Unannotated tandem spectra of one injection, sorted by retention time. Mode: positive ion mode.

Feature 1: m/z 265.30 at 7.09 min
[105.0674,1000],[105.0703,650],[119.0839,820],[128.0616,630],[129.0676,627],
[129.0708,626],[131.0833,683],[133.1000,547],[135.0800,574],[143.0837,892],
[143.0888,687],[145.1008,875],[147.0775,666],[155.0848,557],[156.0917,676],
[157.1000,854],[159.0804,800],[159.1140,585],[169.1009,579],[173.0946,707],
[187.1085,617],[211.1116,598]

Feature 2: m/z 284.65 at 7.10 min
[58.0643,850],[105.0688,698],[109.0661,502],[119.0808,554],[119.0839,847],
[121.0620,667],[129.0676,550],[131.0865,503],[135.0424,1000],[143.0821,615],
[145.1025,492],[147.0792,552],[155.0848,518],[157.0965,532],[157.1018,578],
[159.0804,557],[173.0946,626],[185.0938,544],[201.1259,535],[206.1157,606],
[215.1077,489],[262.1763,741]

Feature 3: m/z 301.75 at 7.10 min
[86.0597,535],[105.0659,573],[109.0617,465],[119.0869,534],[135.0783,643],
[136.0738,1000],[136.0771,825],[147.0792,543],[154.1213,545],[157.1000,555],
[159.0822,480],[159.1140,458],[173.0946,583],[177.0958,541],[177.1014,921],
[177.1051,651],[213.0742,597],[213.0783,569],[213.0844,610],[219.1184,515],
[221.1262,450],[221.1304,566]

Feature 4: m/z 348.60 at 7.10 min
[109.0661,424],[121.0636,412],[124.9982,1000],[152.1046,433],[159.0786,460],
[173.0946,476],[179.1154,476],[179.1191,437],[189.0896,407],[211.1095,479],
[227.1093,467],[331.1508,429],[331.1610,496],[331.1712,435],[333.1310,407],
[333.1387,441],[333.1746,435],[335.1454,474],[335.1505,466],[337.1555,472],
[343.1466,428],[345.1362,505]

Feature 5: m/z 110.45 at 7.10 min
[50.0144,47],[51.0221,247],[53.0371,77],[55.0525,265],[58.0643,724],
[59.0720,208],[62.9276,341],[64.9265,60],[65.0374,1000],[66.0329,50],
[66.0352,51],[67.0532,370],[77.0384,524],[79.0536,354],[81.0671,84],
[91.0527,304],[92.0480,112],[103.0497,47],[103.9523,45],[105.0674,102],
[105.0717,47],[106.0626,50]

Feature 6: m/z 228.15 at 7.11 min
[55.0525,517],[77.0371,446],[91.0527,742],[93.0677,442],[105.0688,1000],
[115.0528,528],[117.0688,548],[119.0823,609],[119.0854,694],[121.0419,489],
[121.0450,477],[128.0600,708],[129.0676,582],[131.0833,546],[141.0674,416],
[142.0763,506],[143.0837,694],[145.1008,541],[147.0775,396],[155.0848,443],
[157.0982,436],[157.1017,474]

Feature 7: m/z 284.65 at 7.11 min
[105.0674,831],[107.0828,626],[107.0857,592],[119.0823,792],[128.0584,604],
[129.0723,589],[131.0849,625],[143.0837,829],[145.0974,638],[145.1008,649],
[147.0809,687],[157.1000,743],[159.0768,798],[161.0928,761],[169.0972,634],
[171.0781,626],[171.1149,673],[173.0965,691],[175.1099,755],[185.0919,677],
[206.1156,1000],[217.1260,670]

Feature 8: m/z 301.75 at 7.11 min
[105.0688,741],[107.0843,616],[119.0854,685],[122.0588,567],[135.0800,531],
[136.0754,722],[145.1008,652],[147.0758,541],[157.1000,764],[161.0945,721],
[169.1008,593],[173.0965,826],[177.0901,550],[177.1013,1000],[199.1102,546],
[210.1458,560],[213.0803,741],[213.0865,662],[213.0906,597],[219.1080,575],
[221.1241,796],[237.1244,537]

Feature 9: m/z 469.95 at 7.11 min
[179.1153,625],[433.1832,486],[435.1723,667],[437.1835,524],[445.1564,589],
[447.1638,680],[447.1994,488],[448.2331,653],[449.1787,675],[449.1936,584],
[451.2012,475],[459.1769,544],[461.1795,652],[462.2171,479],[462.2443,1000],
[463.2106,571],[465.1705,571]

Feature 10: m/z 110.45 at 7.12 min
[51.0211,141],[53.0381,74],[55.0536,148],[55.0577,39],[57.0324,45],
[58.0643,677],[59.0720,224],[62.9287,287],[64.9254,72],[65.0374,1000],
[66.0341,41],[67.0532,239],[77.0371,465],[79.0524,241],[81.0683,76],
[91.0527,249],[92.0494,105],[93.0447,48],[103.0525,44],[103.9537,46],
[105.0688,67],[105.0717,47]

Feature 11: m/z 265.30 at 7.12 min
[105.0674,887],[107.0857,619],[117.0688,646],[119.0823,824],[119.0854,858],
[121.0667,547],[129.0692,506],[131.0833,818],[143.0820,758],[143.0871,708],
[145.0974,536],[145.1008,776],[155.0848,604],[157.1000,795],[159.0804,665],
[159.1140,522],[161.0928,642],[173.0946,891],[187.1123,513],[199.1102,624],
[236.1311,507],[251.1522,1000]

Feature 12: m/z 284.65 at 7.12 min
[105.0674,899],[107.0814,622],[107.0857,658],[117.0688,645],[119.0854,969],
[123.0783,613],[131.0833,688],[133.1016,634],[135.0767,647],[145.0991,767],
[145.1042,601],[147.0775,1000],[157.0982,860],[159.0786,634],[161.0928,665],
[173.0946,685],[173.0983,688],[181.0991,627],[185.0957,617],[206.1116,715],
[223.1095,591],[227.1071,595]

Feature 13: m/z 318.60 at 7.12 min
[98.0598,650],[109.1013,481],[119.0823,655],[133.0984,548],[145.0974,432],
[145.1008,571],[149.0984,431],[154.1230,1000],[157.0982,475],[157.1017,572],
[161.0945,514],[163.0730,518],[171.1479,561],[173.0965,461],[175.1136,491],
[177.0920,548],[181.0972,517],[195.1113,603],[213.1254,454],[215.1077,445],
[315.1253,473],[315.1627,561]

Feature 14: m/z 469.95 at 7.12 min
[86.0597,253],[433.1803,251],[435.1664,270],[437.1806,250],[439.1994,252],
[443.1771,236],[445.1653,234],[445.1830,247],[447.1668,297],[448.2390,396],
[449.1609,288],[449.1936,258],[451.1892,256],[455.1638,249],[459.1829,258],
[461.1674,277],[462.2534,1000],[463.1955,263],[463.2227,401],[465.2008,328]

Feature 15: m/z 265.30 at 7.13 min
[105.0674,986],[119.0854,660],[128.0616,500],[129.0692,698],[131.0833,755],
[133.1001,581],[135.0784,725],[143.0838,807],[145.0991,618],[147.0809,506],
[155.0813,508],[155.0848,634],[157.1000,688],[157.1035,570],[159.0804,546],
[161.0964,629],[169.0991,614],[173.0947,1000],[183.1167,588],[187.1085,581],
[251.1545,930],[251.1612,649]

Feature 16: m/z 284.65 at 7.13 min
[105.0674,976],[105.0703,866],[109.0632,821],[119.0839,761],[129.0660,561],
[131.0833,637],[133.0628,558],[135.0784,554],[143.0838,835],[145.0991,1000],
[145.1059,596],[147.0826,657],[157.1018,794],[159.0769,670],[159.1158,555],
[161.0928,593],[171.1131,583],[171.1186,605],[173.0947,859],[185.0977,667],
[187.1085,669],[199.1122,745]

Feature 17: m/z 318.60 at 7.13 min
[86.0571,551],[95.0486,489],[98.0598,1000],[109.0617,476],[123.0799,510],
[135.0800,461],[143.0838,427],[145.0974,515],[147.0792,440],[154.1231,633],
[157.1018,516],[159.0786,449],[161.0982,634],[173.0965,460],[185.0939,688],
[185.0996,475],[213.1234,439],[216.0765,698],[241.1231,542],[313.1473,436],
[315.1453,452],[315.1603,616]

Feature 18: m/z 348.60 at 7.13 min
[105.0674,860],[109.0661,754],[121.0621,865],[123.0799,786],[131.0849,858],
[135.0767,861],[135.0800,870],[143.0821,801],[147.0809,747],[152.1046,841],
[161.0946,985],[187.1104,721],[333.1310,766],[333.1362,796],[333.1439,756],
[333.1669,749],[335.1377,958],[335.1429,1000],[335.1506,909],[337.1427,766],
[341.1394,928],[343.1648,734]

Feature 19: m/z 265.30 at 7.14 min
[105.0688,957],[119.0823,749],[119.0854,871],[129.0676,789],[131.0849,777],
[133.1001,617],[135.0784,635],[142.0763,636],[143.0821,929],[145.0957,640],
[145.0991,800],[155.0831,783],[157.1000,1000],[159.0804,735],[159.1158,620],
[161.0928,712],[169.0972,613],[171.1149,580],[173.0928,615],[173.0965,823],
[183.1167,599],[189.0916,592]

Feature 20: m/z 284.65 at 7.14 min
[91.0541,535],[105.0660,535],[105.0688,738],[109.0647,673],[119.0854,741],
[131.0833,668],[133.0984,756],[135.0800,652],[143.0821,697],[145.0991,682],
[147.0792,1000],[147.0826,547],[149.0967,594],[155.0831,602],[157.1018,845],
[159.0769,538],[161.0964,695],[169.0991,766],[187.1123,569],[199.1122,525],
[203.1077,536],[283.1365,528]

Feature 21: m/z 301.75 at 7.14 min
[105.0674,527],[119.0823,634],[119.0854,542],[121.0621,520],[131.0817,552],
[131.0849,603],[133.0984,552],[135.0800,777],[150.0496,740],[150.0530,739],
[154.1196,559],[155.0848,569],[157.0965,560],[157.1000,1000],[159.0804,575],
[159.1158,546],[161.0928,667],[161.0964,531],[173.0947,735],[199.1102,525],
[201.0900,557],[211.1095,543]

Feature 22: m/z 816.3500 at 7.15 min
[642.3285,606],[645.2457,566],[647.2227,621],[647.2405,566],[647.2620,516],
[649.2170,518],[649.2528,661],[649.8825,646],[649.8896,756],[649.9004,589],
[650.4016,566],[650.8921,559],[651.3327,541],[661.2693,537],[665.2462,596],
[665.2679,516],[679.2664,529],[691.3199,520],[705.4282,592],[717.2745,522],
[725.4675,1000],[747.4254,555]

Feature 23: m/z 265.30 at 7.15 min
[105.0674,1000],[105.0702,870],[107.0843,554],[117.0673,568],[119.0838,818],
[119.0869,634],[129.0676,888],[131.0817,549],[131.0849,703],[133.1000,758],
[135.0783,628],[143.0837,709],[145.0991,560],[145.1025,594],[155.0830,681],
[157.1017,874],[159.0786,680],[159.1158,542],[171.0818,542],[173.0946,523],
[173.0983,617],[187.1084,585]

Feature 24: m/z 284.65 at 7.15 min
[105.0674,938],[105.0702,828],[107.0857,637],[119.0823,660],[119.0854,914],
[121.0636,635],[129.0676,834],[131.0849,583],[133.0968,595],[133.1000,580],
[143.0820,603],[143.0854,1000],[145.0974,741],[147.0792,757],[157.1000,788],
[159.0786,734],[161.0945,812],[171.1149,666],[173.0928,834],[185.0976,657],
[199.1122,607],[203.1056,611]

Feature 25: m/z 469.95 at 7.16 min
[133.0660,539],[435.1518,338],[435.1752,323],[437.1865,339],[445.1623,360],
[445.1860,369],[445.1978,282],[447.1608,423],[449.1728,325],[449.1996,351],
[451.1773,273],[455.2267,461],[459.1769,326],[459.2040,284],[461.1765,445],
[461.1916,319],[462.2503,1000],[463.1925,321]

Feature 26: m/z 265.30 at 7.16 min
[105.0688,1000],[107.0843,549],[109.0661,532],[119.0808,725],[119.0854,816],
[129.0676,777],[131.0849,739],[133.1000,583],[142.0763,622],[143.0837,750],
[145.0991,796],[157.0982,605],[159.0821,597],[159.1140,569],[161.0945,534],
[171.1149,703],[173.0909,568],[173.0946,803],[173.0983,536],[175.1080,544],
[175.1117,596],[185.0919,549]

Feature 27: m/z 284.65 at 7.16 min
[105.0674,950],[105.0702,905],[119.0854,890],[121.0636,708],[129.0676,715],
[131.0833,909],[131.0865,832],[133.1000,704],[135.0783,743],[143.0837,719],
[143.0871,720],[145.0991,905],[147.0792,762],[157.0965,653],[157.1000,810],
[157.1035,726],[161.0945,667],[173.0946,1000],[173.0983,782],[187.1084,653],
[197.1323,806],[203.1116,713]

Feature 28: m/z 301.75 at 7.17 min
[105.0674,745],[105.0702,703],[107.0843,640],[119.0808,712],[119.0838,766],
[123.0768,629],[123.0783,629],[131.0817,1000],[133.0984,680],[143.0820,816],
[154.1195,629],[155.0865,605],[157.1000,819],[185.0938,613],[191.1064,652],
[199.1062,604],[211.0728,787],[211.0769,663],[211.1115,604],[213.0762,644],
[213.0803,798],[213.0865,741]

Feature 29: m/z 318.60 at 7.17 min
[119.0854,723],[121.0620,609],[123.0783,632],[135.0800,640],[143.0837,555],
[145.0974,521],[157.1017,507],[159.0768,520],[161.0963,584],[171.1130,556],
[173.0946,550],[203.1036,587],[209.0991,572],[211.1075,780],[225.0955,550],
[229.1235,497],[310.1610,494],[312.1246,1000],[313.1398,619],[313.1448,713],
[315.1427,491],[315.1602,875]

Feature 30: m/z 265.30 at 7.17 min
[105.0688,1000],[105.0717,616],[119.0823,907],[123.0783,752],[129.0691,770],
[131.0832,779],[135.0767,635],[143.0837,826],[145.0974,674],[145.1008,878],
[147.0775,800],[155.0847,777],[157.0947,670],[157.0999,862],[159.0768,750],
[161.0945,820],[171.0781,675],[173.0909,622],[173.0964,839],[183.1185,608],
[199.1121,634],[213.1294,620]

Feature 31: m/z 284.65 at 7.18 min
[95.0130,745],[105.0688,984],[107.0828,727],[109.0602,709],[109.0631,702],
[119.0823,867],[119.0853,865],[131.0832,1000],[133.1000,700],[143.0803,723],
[143.0837,603],[145.0636,599],[145.1008,894],[157.0982,680],[157.1017,610],
[159.0803,625],[159.1140,703],[159.1193,793],[161.0945,791],[173.0964,658],
[180.0634,589],[187.1084,588]

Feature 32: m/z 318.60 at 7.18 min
[119.0823,706],[131.0865,648],[135.0815,713],[143.0820,671],[145.0974,667],
[145.1008,756],[147.0791,716],[157.0999,672],[159.0786,713],[161.0927,787],
[185.0938,777],[197.0948,828],[199.1082,784],[209.0970,868],[211.1156,835],
[217.1218,651],[311.1680,728],[312.1221,1000],[312.1295,970],[313.1298,671],
[313.1522,701],[315.1601,841]

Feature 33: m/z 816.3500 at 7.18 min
[641.2328,649],[643.2642,615],[645.2346,586],[647.2474,710],[649.2704,642],
[649.8893,1000],[649.9001,590],[651.2285,712],[651.2500,651],[653.2720,666],
[655.2433,771],[663.2523,605],[663.2957,684],[665.2567,573],[667.2750,604],
[693.2403,580],[693.2994,594],[705.4353,662],[705.9313,629],[709.2959,566],
[762.4251,591],[764.4304,666]

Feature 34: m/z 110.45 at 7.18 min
[50.0144,43],[51.0211,175],[53.0371,73],[53.0391,51],[55.0535,236],
[58.0643,730],[59.0720,189],[62.9276,237],[64.9265,54],[65.0374,1000],
[66.0420,62],[67.0532,278],[77.0371,426],[79.0536,240],[81.0683,81],
[81.0708,59],[91.0527,237],[92.0480,113],[103.0511,43],[105.0688,113],
[105.0731,43],[106.0611,40]

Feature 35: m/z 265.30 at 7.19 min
[105.0702,680],[119.0838,584],[121.0635,535],[129.0675,562],[131.0832,526],
[133.1000,453],[141.0691,459],[143.0837,780],[145.0991,575],[147.0809,491],
[155.0830,524],[157.0964,504],[157.0999,1000],[157.1035,613],[159.0786,450],
[161.0963,487],[169.0990,446],[171.1148,503],[173.0946,494],[183.1147,542],
[199.1082,510],[213.1274,496]

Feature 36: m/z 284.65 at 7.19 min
[105.0673,910],[109.0631,723],[119.0838,749],[131.0816,641],[131.0848,792],
[133.1032,702],[135.0767,635],[135.0799,711],[143.0820,682],[143.0854,711],
[145.0636,621],[145.1008,761],[157.0982,809],[157.1017,670],[159.0803,614],
[159.1140,618],[161.0945,1000],[173.0964,663],[175.0764,631],[180.0672,770],
[199.1121,641],[203.1076,728]

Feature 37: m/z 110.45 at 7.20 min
[50.0134,47],[51.0221,187],[53.0371,68],[53.0391,61],[55.0536,160],
[58.0643,643],[59.0731,198],[62.9287,240],[64.9254,70],[65.0374,1000],
[66.0386,39],[66.0420,48],[67.0532,251],[77.0371,496],[79.0524,236],
[81.0709,45],[91.0527,241],[91.0594,52],[92.0467,90],[92.0494,109],
[92.0534,51],[105.0688,79]

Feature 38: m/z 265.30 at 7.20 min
[105.0702,979],[107.0843,714],[119.0838,888],[129.0659,632],[129.0707,781],
[131.0832,805],[133.1000,589],[135.0783,580],[143.0837,748],[145.0991,804],
[147.0792,658],[155.0813,562],[155.0848,568],[157.1017,1000],[159.0786,776],
[159.1158,582],[161.0927,554],[169.0990,596],[173.0964,704],[183.1166,613],
[185.0938,543],[187.1123,687]

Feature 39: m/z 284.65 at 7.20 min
[105.0659,703],[105.0688,849],[119.0854,996],[131.0832,1000],[133.1000,601],
[142.0746,497],[143.0837,788],[145.1008,888],[147.0775,664],[147.0809,561],
[157.0999,727],[159.0768,640],[159.0821,507],[159.1158,510],[161.0963,522],
[169.0972,566],[171.1167,686],[173.0946,685],[173.1001,503],[175.0764,516],
[185.0957,636],[199.1121,499]

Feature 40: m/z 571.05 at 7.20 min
[515.1935,771],[517.1901,852],[517.2061,881],[519.2098,848],[521.2013,972],
[521.2238,744],[529.2152,1000],[531.2194,968],[533.2240,940],[535.2130,737],
[537.2089,717],[537.2382,806],[543.1830,744],[545.2068,848],[547.2147,956],
[549.2263,975],[557.2200,904],[559.2200,788],[561.1870,962],[563.2207,807]

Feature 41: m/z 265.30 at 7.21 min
[105.0674,1000],[109.0646,544],[119.0808,631],[119.0854,739],[129.0707,659],
[131.0832,664],[131.0865,506],[143.0854,731],[145.0991,820],[155.0848,737],
[157.0999,733],[159.0768,521],[159.0803,664],[161.0945,612],[169.0990,552],
[171.1167,709],[173.0946,727],[173.1001,486],[187.1103,758],[199.1101,556],
[203.1056,508],[217.1239,531]

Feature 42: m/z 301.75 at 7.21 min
[105.0659,589],[107.0857,560],[119.0854,1000],[123.0798,554],[131.0816,563],
[135.0783,572],[143.0820,573],[143.0854,750],[147.0792,603],[147.1149,621],
[161.0910,626],[173.0964,562],[175.0746,563],[185.0900,554],[189.0876,619],
[211.1095,851],[225.1228,599],[229.1192,563],[239.1087,762],[253.1227,550],
[295.1474,565],[299.1669,569]

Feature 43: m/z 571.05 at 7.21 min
[513.2072,1000],[515.1808,751],[517.1965,947],[519.2066,688],[521.1789,740],
[521.1981,894],[523.2063,730],[527.2213,751],[529.1958,786],[531.1772,801],
[531.2064,698],[533.2208,705],[535.2390,687],[537.2154,708],[543.2255,690],
[545.1806,707],[547.2015,763],[547.2180,724],[549.2296,756],[559.2100,801],
[559.2432,754],[561.2036,846]

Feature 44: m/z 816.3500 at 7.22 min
[641.2471,569],[643.2429,612],[645.2240,607],[645.2561,603],[647.2438,608],
[647.2510,656],[647.2760,596],[649.2526,614],[649.2811,621],[649.8894,726],
[650.3905,1000],[653.2255,577],[653.2649,641],[653.3510,591],[655.2111,577],
[655.2650,559],[657.2429,575],[657.2609,757],[667.2642,718],[675.2219,559],
[675.2730,611],[679.3246,570]

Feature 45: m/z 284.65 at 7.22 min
[105.0659,653],[105.0688,678],[107.0814,518],[109.0631,525],[119.0854,767],
[131.0833,948],[131.0865,611],[133.1000,539],[135.0799,771],[143.0854,756],
[145.0991,709],[145.1024,664],[147.0775,528],[147.0809,582],[157.1000,1000],
[159.0804,841],[159.1140,568],[161.0963,563],[169.1026,516],[173.0964,583],
[175.1117,522],[195.1132,562]

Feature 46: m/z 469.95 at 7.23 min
[133.0644,373],[433.1802,385],[435.1576,437],[437.1776,457],[443.1711,456],
[445.1830,483],[447.1608,414],[447.1994,400],[448.2271,418],[448.2390,411],
[449.1787,507],[449.1935,480],[451.1922,453],[455.1728,394],[459.1678,429],
[459.1949,424],[461.1644,384],[461.1885,478],[462.2503,1000],[463.1864,454],
[463.1985,405],[463.2256,493]

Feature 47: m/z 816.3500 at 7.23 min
[645.2383,664],[645.2454,598],[645.2525,578],[645.2596,677],[647.2224,904],
[647.2367,599],[647.2617,617],[649.2275,617],[649.8930,1000],[650.3941,630],
[650.4012,648],[650.4084,582],[650.8954,735],[653.2685,656],[653.3511,723],
[653.3654,666],[655.2219,641],[657.2501,577],[669.2347,608],[673.2281,589],
[678.2859,687],[705.2601,590]

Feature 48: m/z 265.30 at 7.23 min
[81.0683,495],[98.0584,501],[105.0688,1000],[119.0854,793],[129.0659,598],
[129.0691,578],[131.0816,751],[142.0796,500],[143.0837,885],[145.0974,583],
[145.1024,675],[147.0775,541],[155.0830,566],[155.0865,585],[157.0964,611],
[157.1000,887],[161.0945,617],[169.0972,536],[169.1008,576],[169.1045,496],
[173.0964,647],[185.0938,546]

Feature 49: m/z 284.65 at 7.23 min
[105.0688,989],[107.0857,731],[119.0823,817],[119.0854,861],[121.0620,700],
[129.0675,654],[131.0833,762],[131.0865,772],[133.1016,667],[143.0787,711],
[143.0837,1000],[145.0957,758],[145.1008,923],[147.0775,790],[147.0826,691],
[157.1000,859],[157.1052,704],[159.0804,708],[173.0946,911],[185.0938,675],
[187.1123,736],[199.1102,642]

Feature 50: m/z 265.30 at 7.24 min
[105.0674,900],[107.0843,723],[119.0839,1000],[119.0869,577],[121.0605,537],
[129.0692,639],[131.0865,549],[133.1001,501],[143.0854,841],[145.0958,745],
[145.1025,626],[147.0775,735],[147.0809,517],[155.0848,692],[157.1000,778],
[159.0804,630],[159.1158,663],[161.0964,573],[169.0991,529],[171.1167,688],
[173.0947,969],[187.1085,507]

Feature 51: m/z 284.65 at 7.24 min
[69.0310,462],[105.0688,810],[119.0808,594],[119.0854,1000],[121.0636,550],
[131.0833,623],[133.1017,541],[135.0784,499],[143.0821,564],[145.0991,734],
[147.0758,491],[147.0809,510],[155.0831,488],[157.0965,627],[157.1018,541],
[159.0840,530],[161.0928,654],[171.1149,493],[173.0928,530],[175.1118,462],
[187.1104,504],[213.1275,465]

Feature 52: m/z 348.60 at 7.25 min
[119.0839,639],[123.0799,621],[135.0784,691],[157.0983,650],[165.0888,687],
[173.0947,644],[185.0939,615],[199.1083,624],[211.1075,633],[217.1260,640],
[227.1072,616],[298.1069,633],[298.1118,633],[331.1560,635],[331.1636,702],
[333.1285,1000],[333.1362,745],[333.1413,631],[335.1429,774],[335.1532,685],
[345.1336,693],[345.1623,739]

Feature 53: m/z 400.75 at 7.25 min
[179.1173,522],[373.1689,542],[375.1566,704],[377.1632,871],[385.1660,513],
[387.1549,507],[387.1743,593],[389.1601,1000],[391.1482,527],[391.1704,757],
[393.1581,692],[393.1888,652]

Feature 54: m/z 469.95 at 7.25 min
[135.0784,883],[173.0947,800],[209.1154,972],[435.1695,713],[435.1959,628],
[445.1713,666],[447.1729,592],[448.2392,1000],[449.1848,747],[449.2086,605],
[457.1698,629],[459.1831,663],[461.1887,810],[463.1624,606],[463.1956,771],
[465.1797,585]

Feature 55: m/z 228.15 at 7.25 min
[77.0372,406],[79.0536,412],[91.0528,995],[93.0677,478],[105.0688,1000],
[107.0843,516],[115.0529,564],[117.0673,436],[119.0854,786],[128.0600,588],
[129.0676,591],[131.0833,663],[133.0984,573],[141.0692,459],[142.0747,425],
[142.0780,495],[143.0838,675],[145.1008,527],[147.0792,410],[157.0983,463],
[157.1018,407],[218.2092,468]

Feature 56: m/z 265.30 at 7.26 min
[105.0688,1000],[107.0829,613],[119.0839,936],[129.0660,589],[129.0708,758],
[131.0817,818],[131.0865,616],[135.0800,699],[142.0747,651],[143.0854,773],
[145.0991,892],[145.1025,729],[147.0758,697],[157.0965,564],[157.1000,608],
[159.0822,549],[159.1141,701],[161.0928,754],[169.0991,584],[171.1149,604],
[173.0947,657],[185.0977,632]

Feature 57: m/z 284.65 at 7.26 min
[105.0688,902],[119.0839,816],[131.0849,816],[133.1001,737],[135.0784,733],
[143.0838,800],[143.0871,750],[145.0974,767],[145.1008,934],[147.0775,792],
[147.0809,923],[149.0950,786],[157.0983,913],[157.1018,772],[159.0804,761],
[159.1158,1000],[161.0982,970],[162.1261,850],[169.0972,712],[171.1167,739],
[173.0928,711],[173.0965,786]

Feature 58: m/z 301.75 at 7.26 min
[105.0688,840],[119.0824,716],[127.0359,807],[133.1017,631],[143.0838,691],
[145.0941,586],[145.1025,607],[147.0809,676],[155.0813,592],[157.0983,785],
[159.1141,568],[159.1176,615],[161.0964,562],[163.0766,592],[169.0991,620],
[173.0928,625],[175.1081,599],[201.0901,558],[202.1226,653],[221.1241,559],
[259.1325,576],[298.1093,1000]

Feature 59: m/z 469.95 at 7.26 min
[135.0784,671],[173.0947,602],[209.1174,1000],[433.1512,257],[435.1724,300],
[437.1749,226],[443.1743,206],[445.1595,271],[445.1861,228],[447.1669,292],
[447.2055,230],[448.2332,241],[449.1640,208],[449.2116,237],[451.1983,218],
[459.1620,227],[459.1891,238],[461.1706,298],[463.1926,253],[465.1979,216]

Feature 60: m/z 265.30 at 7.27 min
[105.0674,905],[105.0703,918],[119.0823,971],[129.0676,746],[129.0708,617],
[133.0984,724],[135.0767,663],[135.0800,776],[143.0838,751],[145.0991,716],
[147.0792,960],[157.1000,1000],[157.1035,774],[159.0769,641],[161.0946,744],
[169.0991,749],[171.1131,671],[173.0947,692],[173.0983,790],[185.0958,815],
[187.1085,646],[187.1143,665]

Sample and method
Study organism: Water
Preparation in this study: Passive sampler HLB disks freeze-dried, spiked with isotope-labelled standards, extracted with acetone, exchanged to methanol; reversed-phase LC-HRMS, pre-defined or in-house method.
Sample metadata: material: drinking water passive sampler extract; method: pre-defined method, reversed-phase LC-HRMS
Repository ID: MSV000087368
